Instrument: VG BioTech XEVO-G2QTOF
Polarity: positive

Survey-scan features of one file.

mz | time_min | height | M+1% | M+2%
107.951 | 13.52 | 2.2e2 | - | -
199.988 | 13.53 | 2.0e2 | - | -
125.963 | 13.53 | 1.2e2 | - | -
184.985 | 13.54 | 5.1e2 | - | -
154.965 | 13.54 | 1.9e2 | - | -
200.973 | 13.54 | 1.3e2 | - | -
136.954 | 13.59 | 2.6e2 | - | -
161.966 | 13.59 | 2.1e2 | - | -
172.978 | 13.59 | 1.3e2 | - | -
303.883 | 13.59 | 1.4e2 | - | -
136.951 | 13.60 | 2.5e2 | - | -
126.956 | 13.61 | 1.2e2 | - | -
258.883 | 13.61 | 2.4e2 | - | -
158.006 | 13.61 | 1.4e2 | - | -
142.958 | 13.62 | 3.0e2 | - | -
142.965 | 13.62 | 2.5e2 | - | -
112.955 | 13.62 | 1.5e2 | - | -
182.965 | 13.63 | 2.1e2 | - | -
156.968 | 13.63 | 1.9e2 | - | -
275.884 | 13.63 | 1.2e2 | - | -
145.929 | 13.63 | 3.3e2 | - | -
154.968 | 13.63 | 2.2e2 | - | -
187.963 | 13.63 | 1.3e2 | - | -
161.969 | 13.64 | 2.2e2 | - | -
131.968 | 13.64 | 1.5e2 | - | -
107.949 | 13.65 | 2.6e2 | - | -
136.955 | 13.65 | 2.1e2 | - | -
96.961 | 13.65 | 1.7e2 | - | -
241.878 | 13.65 | 1.2e2 | - | -
130.006 | 13.65 | 2.0e2 | - | -
193.930 | 13.65 | 1.3e2 | - | -
169.978 | 13.65 | 1.2e2 | - | -
186.976 | 13.66 | 1.3e2 | - | -
172.977 | 13.67 | 1.4e2 | - | -
186.981 | 13.67 | 1.3e2 | - | -
156.965 | 13.69 | 2.0e2 | - | -
145.925 | 13.69 | 1.4e2 | - | -
102.012 | 13.69 | 1.3e2 | - | -
182.960 | 13.69 | 2.6e2 | - | -
100.932 | 13.69 | 1.8e2 | - | -
183.964 | 13.69 | 1.5e2 | - | -
145.954 | 13.70 | 1.9e2 | - | -
142.960 | 13.70 | 4.3e2 | - | -
128.973 | 13.70 | 1.7e2 | - | -
140.996 | 13.70 | 1.4e2 | - | -
154.989 | 13.74 | 1.8e2 | - | -
187.967 | 13.74 | 1.9e2 | - | -
263.870 | 13.75 | 1.2e2 | - | -
97.968 | 13.75 | 4.9e2 | - | -
186.977 | 13.75 | 1.2e2 | - | -
117.935 | 13.76 | 3.8e2 | - | -
146.940 | 13.76 | 2.8e2 | - | -
158.003 | 13.76 | 2.5e2 | - | -
153.128 | 13.76 | 1.2e2 | - | -
143.961 | 13.76 | 4.4e2 | - | -
130.009 | 13.76 | 1.6e2 | - | -
145.950 | 13.77 | 1.6e2 | - | -
172.977 | 13.77 | 1.3e2 | - | -
184.964 | 13.77 | 1.3e2 | - | -
164.949 | 13.78 | 2.2e2 | - | -
169.974 | 13.78 | 1.4e2 | - | -
187.960 | 13.79 | 2.9e2 | - | -
139.960 | 13.79 | 3.4e2 | 19 | -
140.995 | 13.79 | 1.2e2 | - | -
156.967 | 13.80 | 2.4e2 | - | -
89.941 | 13.80 | 1.3e2 | - | -
182.960 | 13.80 | 2.1e2 | - | -
202.951 | 13.80 | 1.2e2 | - | -
259.892 | 13.80 | 1.2e2 | - | -
143.958 | 13.81 | 4.8e2 | - | -
131.928 | 13.81 | 1.2e2 | - | -
263.863 | 13.82 | 1.4e2 | - | -
136.947 | 13.82 | 1.5e2 | - | -
241.881 | 13.83 | 1.6e2 | - | -
154.989 | 13.83 | 1.9e2 | - | -
186.982 | 13.83 | 1.2e2 | - | -
276.898 | 13.84 | 1.4e2 | - | -
163.940 | 13.85 | 4.7e2 | - | -
131.970 | 13.85 | 1.5e2 | - | -
136.953 | 13.85 | 4.1e2 | - | -
130.007 | 13.85 | 2.0e2 | - | -
183.984 | 13.85 | 1.8e2 | - | -
147.929 | 13.85 | 1.6e2 | - | -
235.875 | 13.85 | 1.5e2 | - | -
116.946 | 13.86 | 1.5e2 | - | -
145.952 | 13.86 | 1.6e2 | - | -
164.950 | 13.86 | 1.2e2 | - | -
96.958 | 13.86 | 1.2e2 | - | -
142.960 | 13.89 | 4.6e2 | - | -
131.928 | 13.89 | 2.2e2 | - | -
100.930 | 13.89 | 2.0e2 | - | -
258.882 | 13.90 | 1.4e2 | - | -
241.880 | 13.90 | 1.3e2 | - | -
136.956 | 13.90 | 3.6e2 | - | -
145.955 | 13.90 | 1.6e2 | - | -
139.966 | 13.91 | 3.2e2 | - | -
154.966 | 13.91 | 2.1e2 | - | -
146.936 | 13.92 | 4.3e2 | - | -
161.973 | 13.92 | 1.3e2 | - | -
130.007 | 13.92 | 1.6e2 | - | -
149.940 | 13.93 | 1.4e2 | - | -
107.947 | 13.94 | 1.7e2 | - | -
263.864 | 13.94 | 1.4e2 | - | -
287.886 | 13.94 | 1.3e2 | - | -
131.932 | 13.96 | 1.3e2 | - | -
117.930 | 13.97 | 2.4e2 | - | -
117.935 | 13.98 | 2.9e2 | - | -
171.992 | 13.98 | 1.2e2 | - | -
241.885 | 13.98 | 1.2e2 | - | -
164.947 | 13.99 | 2.7e2 | - | -
154.968 | 13.99 | 1.7e2 | - | -
145.953 | 13.99 | 1.5e2 | - | -
161.973 | 13.99 | 1.2e2 | - | -
116.946 | 14.00 | 1.3e2 | - | -
130.010 | 14.00 | 1.2e2 | - | -
187.969 | 14.00 | 1.4e2 | - | -
164.939 | 14.00 | 1.2e2 | - | -
143.958 | 14.01 | 3.9e2 | - | -
182.960 | 14.01 | 1.7e2 | - | -
187.961 | 14.01 | 1.6e2 | - | -
106.989 | 14.04 | 1.3e2 | - | -
171.991 | 14.05 | 1.4e2 | - | -
96.961 | 14.05 | 1.7e2 | - | -
100.930 | 14.06 | 1.7e2 | - | -
107.950 | 14.06 | 2.5e2 | - | -
131.971 | 14.06 | 1.6e2 | - | -
161.968 | 14.07 | 2.0e2 | - | -
160.968 | 14.07 | 1.2e2 | - | -
142.962 | 14.07 | 3.9e2 | - | -
183.968 | 14.07 | 1.2e2 | - | -
149.932 | 14.08 | 1.2e2 | - | -
163.966 | 14.08 | 1.2e2 | - | -
186.980 | 14.09 | 1.6e2 | - | -
145.954 | 14.10 | 2.3e2 | - | -
156.964 | 14.10 | 2.1e2 | - | -
154.970 | 14.10 | 1.2e2 | - | -
161.971 | 14.10 | 1.8e2 | - | -
184.987 | 14.12 | 2.7e2 | - | -
130.011 | 14.12 | 1.3e2 | - | -
187.961 | 14.13 | 1.7e2 | - | -
258.886 | 14.13 | 1.5e2 | - | -
171.996 | 14.13 | 1.2e2 | - | -
163.968 | 14.13 | 1.2e2 | - | -
145.930 | 14.14 | 3.1e2 | - | -
154.967 | 14.14 | 1.7e2 | - | -
114.970 | 14.14 | 1.2e2 | - | -
97.964 | 14.15 | 1.6e2 | - | -
100.934 | 14.15 | 1.2e2 | - | -
187.964 | 14.15 | 1.2e2 | - | -
142.959 | 14.15 | 3.0e2 | - | -
146.939 | 14.15 | 2.5e2 | - | -
159.972 | 14.16 | 2.2e2 | - | -
130.008 | 14.16 | 1.4e2 | - | -
100.930 | 14.16 | 1.9e2 | - | -
147.931 | 14.17 | 1.3e2 | - | -
241.880 | 14.17 | 1.2e2 | - | -
140.992 | 14.20 | 1.9e2 | - | -
169.977 | 14.20 | 1.6e2 | - | -
164.946 | 14.21 | 1.3e2 | - | -
184.985 | 14.22 | 2.6e2 | - | -
156.965 | 14.22 | 1.6e2 | - | -
89.941 | 14.23 | 1.9e2 | - | -
159.958 | 14.23 | 1.2e2 | - | -
158.001 | 14.24 | 3.1e2 | - | -
156.971 | 14.24 | 2.0e2 | - | -
136.953 | 14.24 | 2.1e2 | - | -
161.972 | 14.25 | 1.2e2 | - | -
184.988 | 14.25 | 2.3e2 | - | -
97.968 | 14.26 | 2.9e2 | - | -
171.995 | 14.26 | 1.2e2 | 20 | -
136.950 | 14.27 | 3.0e2 | - | -
263.864 | 14.27 | 1.3e2 | - | -
96.961 | 14.27 | 2.4e2 | - | -
182.962 | 14.27 | 2.0e2 | - | -
186.979 | 14.27 | 1.5e2 | - | -
106.992 | 14.27 | 1.3e2 | - | -
143.955 | 14.28 | 3.9e2 | - | -
184.981 | 14.28 | 3.2e2 | - | -
107.948 | 14.28 | 2.6e2 | - | -
146.937 | 14.28 | 2.3e2 | - | -
145.951 | 14.28 | 1.2e2 | - | -
156.965 | 14.29 | 2.2e2 | - | -
187.964 | 14.29 | 1.8e2 | - | -
142.960 | 14.29 | 3.5e2 | - | -
130.007 | 14.29 | 2.0e2 | - | -
154.966 | 14.29 | 1.6e2 | - | -
153.127 | 14.30 | 1.7e2 | - | -
102.012 | 14.30 | 1.2e2 | - | -
258.885 | 14.31 | 1.4e2 | - | -
145.954 | 14.32 | 1.2e2 | - | -
130.007 | 14.34 | 1.5e2 | - | -
128.966 | 14.34 | 1.3e2 | - | -
184.988 | 14.35 | 2.6e2 | - | -
142.962 | 14.36 | 2.3e2 | - | -
199.988 | 14.36 | 1.5e2 | - | -
89.939 | 14.37 | 1.3e2 | - | -
184.992 | 14.37 | 1.2e2 | - | -
145.932 | 14.38 | 3.2e2 | - | -
187.959 | 14.38 | 1.9e2 | - | -
169.974 | 14.38 | 1.2e2 | - | -
